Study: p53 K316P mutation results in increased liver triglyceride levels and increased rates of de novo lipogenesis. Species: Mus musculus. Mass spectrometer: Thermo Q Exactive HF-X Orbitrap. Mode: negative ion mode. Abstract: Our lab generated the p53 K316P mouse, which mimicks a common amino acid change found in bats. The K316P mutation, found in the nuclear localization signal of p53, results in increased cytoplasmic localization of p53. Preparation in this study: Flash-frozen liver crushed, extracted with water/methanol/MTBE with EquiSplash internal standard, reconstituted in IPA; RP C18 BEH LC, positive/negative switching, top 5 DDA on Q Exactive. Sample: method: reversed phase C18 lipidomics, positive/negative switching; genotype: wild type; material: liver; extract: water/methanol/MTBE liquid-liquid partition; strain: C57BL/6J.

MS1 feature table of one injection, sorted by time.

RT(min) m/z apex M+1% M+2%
11.29 1559.1816 1.0e6 57 -
11.29 1529.2060 8.4e5 104 55
11.29 1265.8112 7.9e5 - -
11.29 1503.1866 5.8e5 - -
11.29 1585.1962 4.8e5 - -
11.29 1532.1666 3.5e5 98 -
11.29 311.2958 3.1e5 - -
11.29 542.0893 2.6e5 - -
11.29 1548.1354 2.2e5 - -
11.31 1249.8172 1.2e6 74 -
11.31 1562.1132 9.7e5 118 54
11.31 930.5473 6.8e5 - -
11.31 879.5479 3.9e5 - -
11.31 281.2489 3.0e5 - -
11.31 851.5649 2.9e5 - -
11.31 893.0417 2.8e5 - -
11.33 826.6437 1.1e6 51 -
11.33 780.6370 9.4e5 54 -
11.33 880.5304 5.4e5 - -
11.33 1512.1006 5.2e5 105 -
11.33 829.5340 4.5e5 - -
11.33 1538.1153 3.6e5 82 -
11.33 1516.1305 3.6e5 74 -
11.33 786.5291 3.6e5 - -
11.33 695.5476 2.7e5 - -
11.33 318.9998 1.2e5 - -
11.35 908.6401 6.6e5 60 -
11.35 698.5491 3.9e5 - -
11.35 299.0685 3.2e5 - -
11.35 714.5453 3.0e5 - -
11.35 218.7171 2.3e5 - -
11.35 286.9929 1.5e5 - -
11.37 842.6306 9.9e5 - -
11.37 736.5669 5.3e5 - -
11.37 455.0140 2.1e5 - -
11.37 314.9877 1.7e5 - -
11.37 350.9885 1.2e5 - -
11.39 870.5651 1.3e6 49 -
11.39 1799.1156 7.9e5 90 -
11.39 755.5807 4.1e5 - -
11.39 860.5386 2.5e5 - -
11.39 887.5611 2.3e5 - -
11.39 974.5344 2.2e5 - -
11.39 828.6472 2.0e5 - -
11.39 772.6417 1.9e5 - -
11.39 358.9945 1.8e5 - -
11.39 327.2333 1.6e5 - -
11.39 401.0038 1.5e5 - -
11.39 264.9907 1.4e5 - -
11.42 866.6299 1.1e6 55 -
11.42 855.5969 7.8e5 - -
11.42 808.5860 5.9e5 61 -
11.42 816.6163 5.6e5 78 51
11.42 896.6379 5.2e5 - -
11.42 828.5310 4.3e5 - -
11.42 1572.1313 4.2e5 94 -
11.42 850.6336 3.8e5 - -
11.42 943.6752 3.6e5 - -
11.42 855.5495 2.9e5 - -
11.42 279.2332 1.9e5 - -
11.42 313.0480 1.8e5 - -
11.42 300.9913 1.4e5 - -
11.42 331.0002 1.4e5 - -
11.42 318.9821 9.5e4 - -
11.44 626.5489 1.3e6 32 -
11.44 677.5460 1.2e6 47 -
11.44 786.6029 1.0e6 50 -
11.44 737.5968 6.9e5 47 -
11.44 1569.2328 6.4e5 104 73
11.44 906.5473 4.8e5 49 -
11.44 760.5873 4.5e5 - -
11.44 256.0253 2.7e5 - -
11.44 1603.2551 2.4e5 - -
11.44 1638.2226 2.1e5 - -
11.44 242.9864 1.9e5 - -
11.44 341.0038 1.8e5 - -
11.44 257.0041 1.7e5 - -
11.44 459.0275 1.3e5 - -
11.44 363.0068 1.1e5 - -
11.46 1577.2424 8.9e5 93 -
11.46 797.6552 8.1e5 27 -
11.46 894.6613 6.8e5 - -
11.46 858.6785 5.8e5 - -
11.46 979.6355 4.3e5 - -
11.46 218.7107 3.6e5 - -
11.46 1643.3220 2.8e5 - -
11.46 723.5803 2.6e5 - -
11.46 861.6545 2.5e5 - -
11.46 961.6750 2.3e5 - -
11.46 740.5611 2.1e5 - -
11.46 715.5139 2.0e5 - -
11.46 322.9937 1.9e5 - -
11.46 866.5897 1.6e5 - -
11.46 1595.2371 1.3e5 - -
11.46 316.9841 1.2e5 - -
11.48 1173.8014 6.3e5 95 -
11.48 920.6763 4.1e5 - -
11.48 909.0379 2.5e5 - -
11.48 636.5954 1.7e5 - -
11.48 901.6141 1.6e5 - -
11.48 204.9890 1.5e5 - -
11.51 1550.8939 1.3e6 87 31
11.51 808.6253 9.6e5 46 -
11.51 820.5892 5.9e5 75 -
11.51 1535.8167 2.3e5 - -
11.51 898.6533 2.1e5 - -
11.51 880.6517 2.0e5 - -
11.51 421.2272 1.8e5 - -
11.51 431.0139 1.5e5 - -
11.51 425.0045 1.1e5 - -
11.51 342.9998 1.0e5 - -
11.51 331.0217 9.3e4 - -
11.53 886.6365 1.3e6 31 -
11.53 1590.2931 7.6e5 - -
11.53 872.6404 7.0e5 56 54
11.53 834.6384 6.7e5 - -
11.53 1553.2326 5.5e5 67 -
11.53 1616.3098 5.2e5 90 -
11.53 953.6213 4.2e5 - -
11.53 812.6196 2.9e5 - -
11.53 266.9870 2.5e5 - -
11.53 1037.7951 2.2e5 - -
11.53 843.0652 1.3e5 - -
11.53 582.5305 1.2e5 - -
11.53 394.9951 1.0e5 - -
11.55 624.5590 5.3e5 - -
11.55 676.5912 4.8e5 - -
11.55 1194.7865 4.6e5 - -
11.55 712.5682 4.0e5 66 -
11.55 1178.7829 3.8e5 - -
11.55 1132.7736 3.3e5 - -
11.55 666.6065 2.8e5 55 -
11.55 1566.2042 1.5e5 - -
11.55 346.9946 1.2e5 - -
11.55 445.0112 1.2e5 - -
11.57 872.6844 1.3e6 54 -
11.57 1187.7526 1.1e6 64 26
11.57 890.6418 7.2e5 55 -
11.57 872.5815 5.7e5 52 -
11.57 852.6364 5.3e5 - -
11.57 726.5619 5.2e5 75 -
11.57 870.6571 4.7e5 47 -
11.57 763.6103 2.2e5 - -
11.57 1596.2452 2.0e5 - -
11.57 604.5686 1.8e5 - -
11.57 413.0047 1.2e5 - -
11.57 432.9924 1.1e5 - -
11.57 439.0014 1.1e5 - -
11.60 758.5729 1.1e6 43 -
11.60 808.5857 8.4e5 - -
11.60 890.5900 4.5e5 55 -
11.60 1551.2232 3.6e5 99 -
11.60 889.6777 3.0e5 - -
11.60 650.5747 2.8e5 - -
11.60 1200.8343 2.4e5 - -
11.60 695.4667 1.6e5 - -
11.60 806.4992 1.5e5 - -
11.60 368.9977 1.3e5 - -
11.60 782.4982 1.2e5 - -
11.60 447.0081 1.2e5 - -
11.62 309.1747 8.3e5 15 -
11.62 840.6589 6.7e5 49 -
11.62 914.5505 6.6e5 - -
11.62 353.2009 6.1e5 - -
11.62 836.5390 6.1e5 64 -
11.62 794.6540 5.9e5 57 -
11.62 680.6208 5.3e5 43 -
11.62 1106.7590 4.8e5 - -
11.62 1152.7626 4.1e5 - -
11.62 982.5382 3.3e5 - -
11.62 787.6366 3.1e5 - -
11.62 337.2059 3.0e5 - -
11.62 1213.7672 2.9e5 94 -
11.62 297.1532 2.7e5 - -
11.62 381.2323 2.7e5 - -
11.62 321.2108 2.6e5 - -
11.62 326.1883 2.5e5 - -
11.62 1580.2492 2.4e5 132 -
11.62 1209.7326 2.0e5 - -
11.62 702.5817 2.0e5 - -
11.62 675.6676 1.8e5 - -
11.62 312.1725 1.7e5 - -
11.62 425.2588 1.7e5 - -
11.62 279.1641 1.4e5 - -
11.64 936.6730 1.3e6 53 -
11.64 527.4476 8.1e5 41 -
11.64 796.5503 6.8e5 42 -
11.64 339.2002 6.0e5 27 -
11.64 914.6575 4.5e5 - -
11.64 397.2271 4.1e5 - -
11.64 294.1829 2.9e5 - -
11.64 923.4997 2.1e5 - -
11.64 485.2795 2.0e5 - -
11.64 267.1442 1.4e5 - -
11.64 235.9260 1.2e5 - -
11.66 702.5466 1.2e6 37 -
11.66 832.5124 2.3e5 57 -
11.66 457.0112 1.3e5 - -
11.66 465.0176 1.2e5 - -
11.69 846.6050 1.0e6 - -
